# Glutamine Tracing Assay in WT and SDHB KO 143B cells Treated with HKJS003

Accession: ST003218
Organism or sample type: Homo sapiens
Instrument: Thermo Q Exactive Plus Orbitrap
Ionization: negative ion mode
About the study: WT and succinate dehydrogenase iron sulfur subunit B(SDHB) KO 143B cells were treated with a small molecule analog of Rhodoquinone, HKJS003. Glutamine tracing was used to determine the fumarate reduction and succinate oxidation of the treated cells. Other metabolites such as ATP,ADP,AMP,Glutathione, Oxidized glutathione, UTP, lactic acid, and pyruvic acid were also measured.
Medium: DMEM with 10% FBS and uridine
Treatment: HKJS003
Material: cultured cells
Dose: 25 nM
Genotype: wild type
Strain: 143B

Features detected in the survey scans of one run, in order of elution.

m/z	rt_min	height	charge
390.886	7.65	5.6e4	-
287.912	7.65	1.6e5	-
207.089	7.67	2.6e5	-
361.008	7.67	2.4e5	-
136.891	7.67	2.3e5	-
208.086	7.67	1.9e5	-
309.096	7.67	1.2e5	-
129.018	7.67	1.2e5	-
318.011	7.67	1.1e5	-
203.069	7.67	1.1e5	-
268.902	7.67	1.1e5	-
102.018	7.67	8.8e4	-
163.039	7.67	8.2e4	-
238.128	7.67	7.0e4	-
280.983	7.67	6.7e4	-
360.011	7.67	6.6e4	-
144.066	7.67	6.6e4	-
358.126	7.67	5.1e4	-
328.169	7.68	9.8e4	1
247.921	7.68	6.2e4	-
245.924	7.68	4.9e4	-
132.867	7.70	2.6e5	-
169.834	7.70	1.7e5	-
119.946	7.70	1.3e5	-
187.097	7.70	1.3e5	-
158.081	7.70	1.0e5	-
329.153	7.70	9.5e4	-
246.922	7.72	3.1e5	-
248.919	7.72	2.0e5	-
239.077	7.72	1.2e5	-
136.862	7.72	5.1e4	-
369.121	7.72	1.3e5	-
135.030	7.74	1.7e5	-
155.036	7.74	1.6e5	-
190.062	7.74	1.1e5	-
182.047	7.74	1.1e5	-
295.056	7.74	9.4e4	-
197.083	7.74	8.5e4	-
99.008	7.74	8.5e4	-
257.819	7.74	6.5e4	-
189.089	7.74	6.4e4	-
215.068	7.74	5.8e4	-
297.053	7.74	5.6e4	-
233.968	7.74	5.0e4	-
293.010	7.75	1.2e5	-
88.003	7.77	2.2e5	-
178.006	7.77	1.8e5	-
127.075	7.77	1.2e5	-
113.060	7.77	8.7e4	-
317.050	7.77	7.0e4	-
119.072	7.77	6.8e4	-
164.057	7.77	5.9e4	-
180.041	7.77	5.7e4	-
188.082	7.77	5.6e4	-
330.004	7.77	5.8e4	-
116.927	7.79	1.4e5	-
130.094	7.79	8.1e4	-
302.073	7.79	7.0e4	-
307.095	7.79	5.3e4	-
300.002	7.79	5.3e4	-
300.130	7.80	7.7e4	-
133.991	7.82	2.9e5	-
136.990	7.82	2.2e5	-
158.043	7.82	2.0e5	-
118.054	7.82	1.5e5	-
98.035	7.82	1.3e5	-
146.965	7.82	1.2e5	-
358.136	7.82	1.1e5	-
141.091	7.82	9.8e4	-
97.003	7.82	9.7e4	-
94.040	7.82	8.0e4	-
175.072	7.82	7.8e4	-
141.066	7.82	6.4e4	-
116.042	7.82	6.0e4	-
519.178	7.82	5.2e4	1
281.073	7.84	2.1e5	1
212.053	7.84	2.0e5	-
400.132	7.84	1.9e5	1
149.035	7.84	1.3e5	-
140.033	7.84	8.2e4	-
124.039	7.84	8.1e4	-
110.975	7.84	7.7e4	-
126.019	7.84	7.6e4	-
169.086	7.84	7.5e4	-
129.029	7.84	7.4e4	-
174.041	7.84	6.9e4	-
303.055	7.84	6.9e4	-
108.032	7.84	6.8e4	-
292.017	7.84	2.4e5	-
412.088	7.84	1.3e5	-
275.065	7.84	1.0e5	-
413.085	7.84	7.9e4	-
329.139	7.84	6.9e4	-
203.028	7.86	3.2e5	-
119.047	7.86	1.4e5	-
378.137	7.86	1.3e5	1
293.029	7.86	1.0e5	-
117.068	7.86	1.0e5	-
155.045	7.86	1.0e5	-
422.114	7.86	9.7e4	1
249.109	7.86	9.6e4	-
186.038	7.86	9.3e4	-
215.057	7.86	7.9e4	-
133.065	7.86	7.5e4	-
256.120	7.86	7.4e4	-
187.081	7.86	7.0e4	-
340.071	7.86	6.8e4	-
376.092	7.86	5.5e4	-
414.083	7.86	5.4e4	-
150.001	7.86	5.2e4	-
491.233	7.87	6.8e4	1
347.075	7.89	2.6e5	1
374.094	7.89	1.6e5	-
305.104	7.89	1.4e5	-
158.030	7.89	8.7e4	-
137.986	7.89	8.3e4	-
135.011	7.89	6.8e4	-
194.049	7.89	6.2e4	-
117.074	7.89	6.2e4	-
238.010	7.89	5.9e4	-
505.249	7.89	5.6e4	-
664.119	7.89	1.4e5	1
463.094	7.89	5.5e4	-
139.984	7.91	2.8e5	-
547.170	7.91	1.7e5	1
295.103	7.91	8.1e4	-
153.091	7.91	7.4e4	-
80.010	7.91	5.5e4	-
312.047	7.94	1.3e5	-
83.013	7.94	8.6e4	-
126.055	7.94	8.2e4	-
140.071	7.94	8.2e4	-
116.079	7.94	6.7e4	-
271.103	7.94	1.5e5	-
119.034	7.96	2.9e5	-
211.083	7.96	2.5e5	-
135.067	7.96	1.7e5	-
146.024	7.96	1.5e5	-
104.024	7.96	1.0e5	-
72.992	7.96	8.3e4	-
282.066	7.96	8.2e4	-
111.044	7.96	7.7e4	-
156.066	7.96	7.7e4	-
213.149	7.96	7.2e4	-
127.039	7.96	6.9e4	-
106.043	7.96	6.6e4	-
499.148	7.96	6.0e4	-
442.169	7.96	5.4e4	-
76.003	7.98	1.7e5	-
110.043	7.98	1.6e5	-
176.057	7.98	1.5e5	-
203.057	7.98	1.4e5	-
177.041	7.98	1.3e5	-
258.100	7.98	1.1e5	-
74.993	7.98	9.9e4	-
212.058	7.98	9.2e4	-
146.046	7.98	9.1e4	-
199.098	7.98	7.9e4	-
256.085	7.98	7.2e4	-
238.085	7.98	6.9e4	-
102.018	7.98	6.0e4	-
228.064	7.99	7.6e4	-
310.115	8.01	3.3e5	1
310.126	8.01	3.0e5	1
334.126	8.01	1.8e5	-
149.054	8.01	1.2e5	-
93.045	8.01	1.1e5	-
349.162	8.01	9.4e4	-
115.050	8.01	7.6e4	-
693.263	8.01	6.8e4	1
417.189	8.01	6.7e4	-
354.073	8.01	5.6e4	-
397.116	8.01	5.9e4	-
192.988	8.03	3.0e5	-
117.020	8.03	2.7e5	-
169.097	8.03	2.5e5	-
94.003	8.03	1.9e5	-
199.062	8.03	1.8e5	-
176.082	8.03	1.6e5	-
185.046	8.03	1.6e5	-
172.070	8.03	1.6e5	-
215.093	8.03	1.6e5	-
132.039	8.03	1.4e5	-
244.084	8.03	1.4e5	-
115.029	8.03	1.3e5	-
201.089	8.03	1.1e5	-
167.057	8.03	1.1e5	-
135.038	8.03	1.0e5	-
227.068	8.03	9.6e4	-
189.041	8.03	8.8e4	-
192.077	8.03	8.6e4	-
231.089	8.03	8.5e4	-
94.040	8.03	8.5e4	-
300.086	8.03	7.9e4	-
307.115	8.03	7.3e4	-
90.970	8.03	7.2e4	-
110.071	8.03	7.0e4	-
271.095	8.03	6.7e4	-
268.096	8.03	6.3e4	-
317.112	8.03	6.1e4	-
281.116	8.03	6.1e4	-
273.111	8.03	6.0e4	-
265.085	8.03	5.8e4	-
473.240	8.03	5.2e4	1
293.114	8.03	5.2e4	-
233.104	8.03	5.0e4	-
359.120	8.04	1.0e5	-
644.269	8.04	6.5e4	-
442.125	8.04	5.6e4	-
152.995	8.05	3.0e5	-
125.000	8.05	2.2e5	-
181.027	8.05	1.9e5	-
225.061	8.05	1.5e5	-
428.215	8.05	1.2e5	1
172.142	8.05	1.2e5	-
187.073	8.05	1.2e5	-
97.028	8.05	1.1e5	-
346.127	8.05	1.1e5	-
230.020	8.05	1.1e5	-
167.011	8.05	1.1e5	-
319.091	8.05	1.1e5	-
513.199	8.05	9.5e4	1
411.166	8.05	8.2e4	-
575.200	8.05	6.9e4	1
178.073	8.05	6.4e4	-
227.992	8.05	6.0e4	-
311.110	8.05	5.2e4	-
227.093	8.05	5.2e4	-
241.072	8.06	5.9e4	-
143.034	8.08	2.3e5	-
316.117	8.08	2.1e5	1
436.160	8.08	1.8e5	-
305.125	8.08	1.4e5	-
103.998	8.08	1.0e5	-
220.084	8.08	9.6e4	-
99.008	8.08	9.4e4	-
173.118	8.08	8.9e4	-
180.989	8.08	8.2e4	-
237.050	8.08	7.5e4	-
213.017	8.08	6.2e4	-
282.092	8.08	6.5e4	-
159.031	8.10	2.0e5	-
135.030	8.10	1.8e5	-
331.133	8.10	1.7e5	-
117.019	8.10	1.7e5	-
199.073	8.10	1.7e5	-
182.047	8.10	1.3e5	-
100.984	8.10	1.2e5	-
145.086	8.10	9.5e4	-
155.071	8.10	8.3e4	-
346.068	8.10	8.2e4	-
144.110	8.10	8.2e4	-
213.149	8.10	7.6e4	-
92.032	8.10	7.5e4	-
238.073	8.10	7.5e4	-
240.100	8.10	7.5e4	-
149.071	8.10	7.2e4	-
239.069	8.10	7.0e4	-
244.120	8.10	6.4e4	-
285.111	8.10	6.1e4	-
226.084	8.10	5.7e4	-
226.093	8.10	5.0e4	-
304.071	8.13	2.2e5	-
666.280	8.13	1.7e5	1
325.126	8.13	1.6e5	-
638.214	8.13	1.0e5	1
113.060	8.13	9.7e4	-
259.095	8.13	7.2e4	-
349.047	8.13	5.5e4	-
260.115	8.13	5.3e4	-
262.084	8.13	5.0e4	-
227.129	8.13	4.9e4	-
403.195	8.15	1.2e5	1
427.127	8.15	1.2e5	-
152.098	8.15	9.2e4	-
402.165	8.15	8.9e4	-
209.094	8.15	8.8e4	-
584.239	8.15	6.8e4	-
169.123	8.15	6.5e4	-
313.123	8.15	5.7e4	-
408.172	8.15	1.1e5	-
124.012	8.17	3.3e5	-
126.010	8.17	2.9e5	-
194.083	8.17	2.5e5	-
165.019	8.17	1.7e5	-
196.054	8.17	1.2e5	-
159.102	8.17	1.0e5	-
221.154	8.17	8.6e4	-
556.174	8.17	8.0e4	-
241.012	8.17	6.6e4	-
220.073	8.17	5.9e4	-
432.130	8.17	5.4e4	-
383.100	8.18	2.1e5	1
382.049	8.18	7.9e4	1
555.155	8.18	4.9e4	-
133.045	8.20	2.7e5	-
502.176	8.20	1.3e5	1
219.070	8.20	1.1e5	-
182.964	8.20	1.1e5	-
153.075	8.20	1.0e5	-
320.124	8.20	1.0e5	-
363.161	8.20	8.7e4	1
392.158	8.20	8.6e4	-
528.107	8.20	7.7e4	-
116.042	8.20	7.1e4	-
228.990	8.20	6.6e4	-
284.062	8.20	5.8e4	-
239.077	8.20	5.8e4	-
631.141	8.20	5.3e4	-
224.086	8.20	4.9e4	-
464.141	8.20	7.7e4	-
286.061	8.22	2.8e5	1
123.044	8.22	1.6e5	-
97.110	8.22	1.1e5	-
315.044	8.22	1.1e5	-
364.092	8.22	9.4e4	-
340.122	8.22	8.8e4	-
465.137	8.22	3.1e5	-
222.074	8.22	1.2e5	-
335.096	8.22	7.9e4	1
168.043	8.24	3.1e5	-
74.023	8.24	2.6e5	-
146.058	8.24	2.5e5	-
105.063	8.24	1.8e5	-
297.973	8.24	1.2e5	-
77.027	8.24	1.1e5	-
286.978	8.24	1.1e5	-
222.079	8.24	9.3e4	-
111.044	8.24	8.6e4	-
173.117	8.24	7.8e4	-
195.033	8.24	7.7e4	-
304.150	8.24	7.7e4	-
305.045	8.24	7.5e4	-
396.007	8.24	5.9e4	-
241.121	8.24	5.9e4	-
298.066	8.24	5.1e4	-
447.127	8.25	8.9e4	-
251.018	8.25	6.8e4	-
486.088	8.25	5.7e4	-
516.148	8.25	5.5e4	-
152.089	8.27	3.2e5	-
125.003	8.27	3.1e5	-
464.179	8.27	2.4e5	-
150.078	8.27	2.0e5	-
361.073	8.27	1.6e5	-
514.153	8.27	1.4e5	-
150.072	8.27	1.2e5	-
190.028	8.27	1.2e5	-
106.980	8.27	1.2e5	-
192.052	8.27	1.2e5	-
273.000	8.27	8.0e4	-
120.069	8.27	7.7e4	-
305.065	8.27	7.0e4	-
787.119	8.29	3.2e5	1
133.064	8.29	2.5e5	-
277.088	8.29	2.5e5	-
103.047	8.29	2.4e5	-
103.034	8.29	2.4e5	-
221.077	8.29	2.2e5	-
164.071	8.29	1.8e5	-
155.070	8.29	1.1e5	-
437.118	8.29	1.1e5	-
114.035	8.29	1.0e5	-
321.123	8.29	8.8e4	-
73.568	8.29	8.0e4	-
446.067	8.29	7.8e4	-
298.142	8.29	6.5e4	-
301.066	8.29	6.4e4	-
242.069	8.29	5.3e4	-
335.138	8.29	5.3e4	-
245.079	8.29	4.9e4	-
275.089	8.30	8.5e4	-
327.124	8.30	7.2e4	-
108.011	8.31	3.0e5	-
153.078	8.31	2.6e5	-
230.105	8.31	2.0e5	-
97.110	8.31	1.1e5	-
199.062	8.31	1.1e5	-
185.046	8.31	9.3e4	-
270.111	8.31	9.3e4	-
309.110	8.31	9.3e4	-
452.137	8.31	8.8e4	1
257.079	8.31	8.6e4	-
295.094	8.31	8.5e4	-
236.078	8.31	8.2e4	-
362.071	8.31	6.9e4	-
283.075	8.31	6.7e4	-
297.111	8.31	6.4e4	-
287.127	8.31	6.4e4	-
250.085	8.31	6.1e4	-
292.096	8.31	6.0e4	-
310.107	8.31	5.7e4	-
459.039	8.31	5.6e4	-
260.115	8.31	5.3e4	-
242.151	8.31	5.1e4	-
568.156	8.32	5.0e4	-
815.184	8.34	2.7e5	-
212.094	8.34	2.1e5	-
152.091	8.34	2.1e5	-
172.051	8.34	1.3e5	-
